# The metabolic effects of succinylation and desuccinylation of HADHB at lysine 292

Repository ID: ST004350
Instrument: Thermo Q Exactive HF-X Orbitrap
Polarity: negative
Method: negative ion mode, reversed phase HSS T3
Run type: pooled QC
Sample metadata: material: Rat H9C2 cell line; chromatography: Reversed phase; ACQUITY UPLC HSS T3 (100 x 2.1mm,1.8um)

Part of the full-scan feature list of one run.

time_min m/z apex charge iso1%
7.01 363.2202 1.0e6 - -
7.01 423.1948 9.9e5 - -
7.01 361.2031 9.5e5 - -
7.01 99.0078 9.3e5 - -
7.01 806.4981 8.1e5 - -
7.01 126.9038 6.1e5 - -
7.01 79.9543 5.1e5 - -
7.02 482.3052 2.9e6 1 32
7.02 443.2938 2.5e6 - -
7.02 103.0024 1.5e6 - -
7.02 556.2706 1.3e6 - -
7.02 287.2223 9.8e5 - -
7.02 467.3014 8.2e5 - -
7.02 144.9906 7.8e5 - -
7.02 601.0525 7.7e5 - -
7.02 297.2060 7.4e5 - -
7.02 469.2551 6.8e5 - -
7.02 445.2967 5.9e5 - -
7.02 351.2194 5.4e5 - -
7.02 139.0027 4.9e5 - -
7.02 112.0029 4.8e5 - -
7.04 83.0241 6.1e6 - -
7.04 474.2840 3.8e6 - -
7.04 243.1952 3.1e6 - -
7.04 145.0505 2.0e6 - -
7.04 437.2631 1.8e6 - -
7.04 527.0271 1.4e6 - -
7.04 223.1703 1.2e6 - -
7.04 325.3110 9.7e5 - -
7.04 157.0502 9.2e5 - -
7.04 93.0002 7.5e5 - -
7.04 352.8940 7.3e5 - -
7.04 109.0395 7.2e5 - -
7.04 97.0397 7.0e5 - -
7.04 437.2108 6.9e5 - -
7.04 691.1030 6.5e5 - -
7.05 423.0725 3.9e6 1 31
7.05 205.1593 2.7e6 - -
7.05 150.0075 2.1e6 - -
7.05 135.9699 1.8e6 - -
7.05 387.0967 1.6e6 - -
7.05 316.9349 1.4e6 - -
7.05 348.9001 1.1e6 - -
7.05 509.0187 1.1e6 - -
7.05 377.0788 9.9e5 - -
7.05 179.0340 9.3e5 - -
7.05 818.5944 8.6e5 - -
7.05 143.0341 6.2e5 - -
7.05 744.4862 6.0e5 - -
7.05 297.1326 5.9e5 - -
7.05 147.0290 5.5e5 - -
7.05 470.2016 5.2e5 - -
7.06 159.9380 5.4e6 - -
7.06 362.2354 3.7e6 - -
7.06 421.2244 2.6e6 1 26
7.06 350.8963 1.4e6 - -
7.06 259.1906 1.3e6 - -
7.06 78.9580 9.6e5 - -
7.06 300.0266 7.9e5 - -
7.06 398.1997 7.6e5 - -
7.06 265.1649 6.1e5 - -
7.06 81.2976 5.8e5 - -
7.06 81.2952 5.8e5 - -
7.06 113.0233 5.3e5 - -
7.07 372.3024 2.7e6 1 29
7.07 257.2117 1.6e6 - -
7.07 766.5439 1.3e6 - -
7.07 183.0119 1.1e6 - -
7.07 489.2764 1.0e6 - -
7.07 321.1742 9.4e5 - -
7.07 360.2212 8.4e5 - -
7.07 333.2076 7.4e5 - -
7.07 398.2292 6.6e5 - -
7.07 80.9640 5.5e5 - -
7.07 273.1268 5.1e5 - -
7.08 180.9889 1.9e6 - -
7.08 409.3109 1.2e6 - -
7.08 413.0355 1.0e6 - -
7.08 411.0387 8.6e5 - -
7.08 381.1401 8.5e5 - -
7.08 649.0903 7.1e5 - -
7.08 413.3633 6.9e5 - -
7.08 432.0327 5.8e5 - -
7.10 263.1644 3.5e6 - -
7.10 115.0025 1.3e6 - -
7.11 361.1865 4.7e6 1 29
7.11 413.1391 1.1e6 - -
7.11 323.1689 1.0e6 - -
7.11 465.3403 7.4e5 - -
7.11 282.9952 6.4e5 - -
7.11 559.0352 4.8e5 - -
7.12 327.2530 4.1e6 1 24
7.12 280.9828 1.8e6 - -
7.12 183.0040 1.6e6 - -
7.12 230.9855 6.2e5 - -
7.12 460.3109 5.6e5 - -
7.12 764.5301 5.3e5 - -
7.14 307.1226 1.5e6 - -
7.14 406.9480 7.6e5 - -
7.14 435.2801 6.5e5 - -
7.14 379.0750 5.1e5 - -
7.14 701.5275 4.8e5 - -
7.15 375.0380 1.5e6 - -
7.15 388.1553 1.0e6 - -
7.15 411.2294 8.9e5 - -
7.15 361.3119 8.9e5 - -
7.15 384.9021 7.4e5 - -
7.15 433.0111 7.0e5 - -
7.15 372.9881 5.9e5 - -
7.15 408.9455 5.5e5 - -
7.15 127.0172 5.3e5 - -
7.15 370.9908 4.8e5 - -
7.16 335.2364 1.0e6 - -
7.16 562.3778 7.6e5 - -
7.17 440.3430 5.6e6 1 37
7.17 465.3027 4.3e6 1 35
7.17 509.2900 3.1e6 1 29
7.17 415.2923 2.5e6 - -
7.17 760.6412 2.3e6 - -
7.17 575.0881 1.3e6 - -
7.17 426.3243 1.2e6 - -
7.17 382.9038 6.9e5 - -
7.17 342.2670 5.9e5 - -
7.17 843.5127 4.7e5 - -
7.19 299.2021 3.8e6 1 22
7.19 225.1846 2.5e6 1 23
7.19 301.0158 2.1e6 1 19
7.19 425.3192 1.6e6 - -
7.19 378.3080 7.7e5 - -
7.20 615.1032 1.2e6 1 59
7.20 333.2204 1.1e6 - -
7.20 281.1220 9.8e5 - -
7.20 450.2994 7.2e5 - -
7.20 298.0474 6.3e5 - -
7.20 241.0389 4.8e5 - -
7.20 355.1957 4.6e5 - -
7.20 237.1854 4.5e5 - -
7.21 480.3095 9.7e5 - -
7.22 543.2968 5.1e6 1 40
7.24 699.4764 1.3e6 - -
7.24 214.1902 1.3e6 - -
7.24 275.2192 5.1e5 - -
7.25 579.2559 5.2e5 - -
7.26 448.0622 2.7e6 - -
7.26 599.4974 1.4e6 1 47
7.26 483.0390 1.1e6 - -
7.26 396.9198 8.8e5 - -
7.26 432.8774 7.1e5 - -
7.26 485.0401 6.0e5 - -
7.26 369.3013 5.7e5 - -
7.27 397.2248 2.8e6 1 23
7.27 271.2090 2.4e6 1 17
7.27 525.0511 2.3e6 1 38
7.27 381.1957 2.1e6 1 30
7.27 417.1706 1.7e6 - -
7.27 356.2817 1.5e6 - -
7.27 461.2884 9.8e5 - -
7.27 313.2748 9.4e5 - -
7.27 419.1683 8.7e5 - -
7.27 267.1960 7.4e5 - -
7.27 907.7853 5.0e5 1 67
7.27 725.5241 4.4e5 - -
7.27 400.9134 4.3e5 - -
7.27 227.0042 4.3e5 - -
7.29 596.5228 2.8e6 1 42
7.29 536.5040 2.0e6 1 38
7.29 323.2953 1.2e6 - -
7.29 441.2514 9.7e5 - -
7.29 420.9643 8.3e5 - -
7.29 398.9176 7.1e5 - -
7.29 387.0022 5.1e5 - -
7.29 743.1903 4.8e5 - -
7.29 418.9675 4.4e5 - -
7.29 798.5297 4.3e5 - -
7.30 341.1928 8.8e5 - -
7.30 422.9600 8.6e5 - -
7.30 417.1435 6.1e5 - -
7.30 412.9321 5.7e5 - -
7.31 313.2380 2.5e6 - -
7.31 277.1816 1.2e6 - -
7.31 371.2385 1.0e6 - -
7.31 410.9349 7.1e5 - -
7.31 430.8815 4.9e5 - -
7.31 675.0721 4.5e5 - -
7.32 83.0241 5.6e6 - -
7.32 225.0069 4.7e6 - -
7.32 145.0510 3.8e6 - -
7.32 369.1413 2.3e6 1 29
7.32 449.0610 2.1e6 - -
7.32 147.0838 1.5e6 - -
7.32 507.0842 1.1e6 1 40
7.32 226.0066 7.5e5 - -
7.32 450.0572 6.4e5 - -
7.32 434.9800 5.6e5 - -
7.34 413.2465 6.3e6 1 25
7.34 311.2957 5.0e6 1 20
7.34 277.2162 4.4e6 1 19
7.34 314.2152 4.3e6 1 23
7.34 251.2004 2.1e6 - -
7.34 335.1900 1.6e6 - -
7.34 312.2533 1.5e6 - -
7.34 239.1643 4.6e5 - -
7.35 171.0666 1.0e6 - -
7.35 669.1744 7.8e5 1 62
7.35 556.3769 6.6e5 - -
7.36 497.0910 3.2e6 - -
7.36 149.0087 2.7e6 - -
7.36 499.0884 2.0e6 - -
7.36 225.0616 2.0e6 - -
7.36 167.0367 1.1e6 - -
7.36 443.2486 5.4e5 - -
7.36 241.0398 4.4e5 - -
7.37 358.2968 1.3e6 - -
7.37 166.0393 1.1e6 - -
7.37 171.1013 8.4e5 - -
7.39 285.2428 2.8e6 - -
7.39 334.2518 1.1e6 - -
7.39 237.1309 9.5e5 - -
7.39 325.2734 8.8e5 - -
7.39 439.2605 5.3e5 - -
7.39 415.0335 5.1e5 - -
7.40 480.3099 1.5e6 - -
7.40 335.1699 1.2e6 - -
7.40 795.5099 1.1e6 - -
7.40 353.1731 8.2e5 - -
7.40 225.2211 5.5e5 - -
7.40 413.2901 5.4e5 - -
7.41 337.2058 4.7e6 1 20
7.41 388.2519 3.1e6 1 28
7.41 459.4332 1.8e6 1 34
7.41 505.1695 1.2e6 1 41
7.41 585.0155 1.2e6 1 55
7.41 671.2653 1.1e6 - -
7.41 367.2298 9.3e5 - -
7.41 287.2234 6.5e5 - -
7.41 424.9533 6.4e5 - -
7.41 255.1969 6.3e5 - -
7.41 449.0560 6.2e5 - -
7.41 338.2711 6.1e5 - -
7.41 349.2053 5.9e5 - -
7.41 426.9476 5.2e5 - -
7.41 446.8930 5.0e5 - -
7.41 372.2776 4.5e5 - -
7.41 361.2052 4.5e5 - -
7.42 341.2693 1.8e6 - -
7.42 281.2118 1.4e6 - -
7.42 289.2355 1.4e6 - -
7.42 653.3007 1.3e6 1 46
7.42 378.2130 1.2e6 1 27
7.42 457.4211 1.1e6 - -
7.42 586.4983 8.7e5 1 41
7.42 797.5368 6.6e5 - -
7.42 601.2503 4.9e5 - -
7.44 351.1656 2.8e6 1 19
7.44 487.1578 7.4e5 1 36
7.44 326.2706 6.8e5 - -
7.44 476.3402 6.0e5 - -
7.45 633.2066 1.2e6 - -
7.45 341.1958 1.0e6 - -
7.45 635.2056 1.0e6 - -
7.45 599.2464 1.0e6 - -
7.45 597.2509 8.8e5 - -
7.45 631.2098 7.9e5 - -
7.45 280.8140 7.3e5 - -
7.45 282.8094 6.6e5 - -
7.45 448.9947 5.9e5 - -
7.45 278.8163 5.7e5 - -
7.45 610.5441 5.2e5 - -
7.45 470.9351 4.6e5 - -
7.46 463.0111 3.5e6 - -
7.46 465.0071 2.9e6 - -
7.46 461.0125 2.0e6 1 21
7.46 467.0054 1.5e6 - -
7.46 647.1072 1.1e6 - -
7.46 309.2428 1.1e6 - -
7.46 649.1088 1.0e6 - -
7.46 339.3250 7.7e5 - -
7.46 377.1809 7.3e5 - -
7.46 465.9830 6.9e5 - -
7.46 467.9809 6.0e5 - -
7.46 450.9930 5.1e5 - -
7.47 381.2298 1.8e6 1 24
7.47 385.2522 1.4e6 - -
7.47 271.2089 1.2e6 - -
7.47 724.5205 8.7e5 - -
7.47 409.1746 8.4e5 - -
7.47 431.0973 6.1e5 - -
7.47 427.1836 6.1e5 - -
7.47 360.2672 5.9e5 - -
7.47 498.9684 5.7e5 - -
7.49 310.1764 1.2e6 - -
7.49 474.9265 1.0e6 - -
7.49 75.8071 7.5e5 - -
7.49 496.9714 5.8e5 - -
7.49 349.2403 5.6e5 - -
7.49 341.3061 5.1e5 - -
7.49 75.8098 4.9e5 - -
7.49 709.2301 4.7e5 - -
7.49 357.0770 4.6e5 - -
7.49 430.0251 4.4e5 - -
7.49 373.2408 4.3e5 - -
7.50 299.0269 6.2e6 - -
7.50 83.0241 5.0e6 - -
7.50 358.2424 2.8e6 1 24
7.50 313.0788 2.7e6 - -
7.50 133.0507 1.8e6 - -
7.50 300.0260 1.7e6 - -
7.50 91.0210 9.4e5 - -
7.50 381.1954 7.8e5 - -
7.50 296.2050 7.6e5 - -
7.50 314.0776 7.0e5 - -
7.50 464.0127 5.4e5 - -
7.50 623.2499 5.3e5 - -
7.50 434.0208 5.0e5 - -
7.50 438.2938 4.2e5 - -
7.51 429.0486 5.2e6 1 16
7.51 393.2138 6.1e5 - -
7.51 615.0960 4.6e5 - -
7.52 403.0107 2.2e6 1 22
7.52 409.0007 1.7e6 1 20
7.52 321.2085 1.3e6 - -
7.52 355.2840 9.8e5 - -
7.54 405.0086 4.9e6 1 18
7.54 436.9715 1.8e6 - -
7.54 425.2580 8.0e5 - -
7.54 376.2519 6.8e5 - -
7.54 432.0250 6.0e5 - -
7.54 394.1905 5.0e5 - -
7.54 356.2260 4.3e5 - -
7.55 438.9684 4.0e6 1 17
7.55 427.0523 3.3e6 1 21
7.55 431.0463 3.2e6 1 15
7.55 442.9591 2.4e6 1 18
7.55 443.2236 2.0e6 1 32
7.55 347.2244 1.3e6 1 25
7.55 311.2944 1.1e6 1 30
7.55 363.1843 9.9e5 1 31
7.55 472.9271 8.2e5 - -
7.55 476.9211 7.3e5 - -
7.55 372.2554 5.2e5 - -
7.56 353.1990 3.1e6 1 17
7.56 291.2320 2.4e6 1 24
7.56 446.3752 1.4e6 - -
7.56 384.2575 9.2e5 - -
7.56 367.3582 5.4e5 - -
7.56 339.2506 4.8e5 - -
7.57 415.2605 6.3e5 - -
7.57 325.2385 4.8e5 - -
7.57 400.9936 4.3e5 - -
7.59 363.2220 2.0e6 1 27
7.59 361.2421 1.8e6 - -
7.59 439.3049 9.5e5 - -
7.59 406.2756 9.3e5 - -
7.59 523.0680 7.1e5 - -
7.59 392.1939 7.0e5 - -
7.59 452.9839 5.4e5 - -
7.59 701.5374 4.6e5 - -
7.59 372.2213 4.3e5 - -
7.60 397.2243 1.0e6 1 35
7.60 521.1342 5.8e5 - -
7.60 447.3344 5.7e5 - -
7.61 285.2426 1.7e6 1 23
7.61 766.5327 8.7e5 - -
7.61 609.5091 8.4e5 1 56
7.61 391.2695 5.4e5 - -
7.61 381.2476 4.6e5 - -
7.63 571.4927 3.3e6 1 39
7.63 295.2278 3.2e6 1 17
7.63 559.4903 2.6e6 1 38
7.63 795.5124 1.2e6 - -
7.63 344.2430 1.2e6 - -
7.63 724.5289 1.2e6 1 35
7.63 736.5268 8.0e5 - -
7.63 764.5176 6.5e5 1 48
7.63 593.3057 5.4e5 - -
7.63 476.3049 4.6e5 - -
7.64 557.4772 8.0e5 - -
7.64 558.4822 4.9e5 - -
7.65 311.2581 3.3e6 1 21
7.65 335.2258 1.4e6 - -
7.65 428.2804 6.8e5 - -
7.65 333.2284 6.4e5 - -
7.66 323.2579 3.2e6 1 23
7.66 379.1983 2.1e6 1 20
7.66 279.2686 1.5e6 - -
7.66 356.2261 1.1e6 - -
7.66 421.0187 5.5e5 - -
7.66 354.3008 5.4e5 - -
7.66 391.2331 4.6e5 - -
7.66 417.0261 4.5e5 - -
7.66 283.2272 4.4e5 - -
7.68 90.0085 3.5e6 - -
7.68 304.2356 3.4e6 - -
7.68 116.0241 3.2e6 - -
7.68 92.0241 2.9e6 - -
7.68 399.2678 2.7e6 1 25
7.68 213.0888 2.5e6 - -
7.68 300.0260 1.3e6 - -
7.68 155.0350 1.2e6 - -
7.68 221.1024 1.1e6 - -
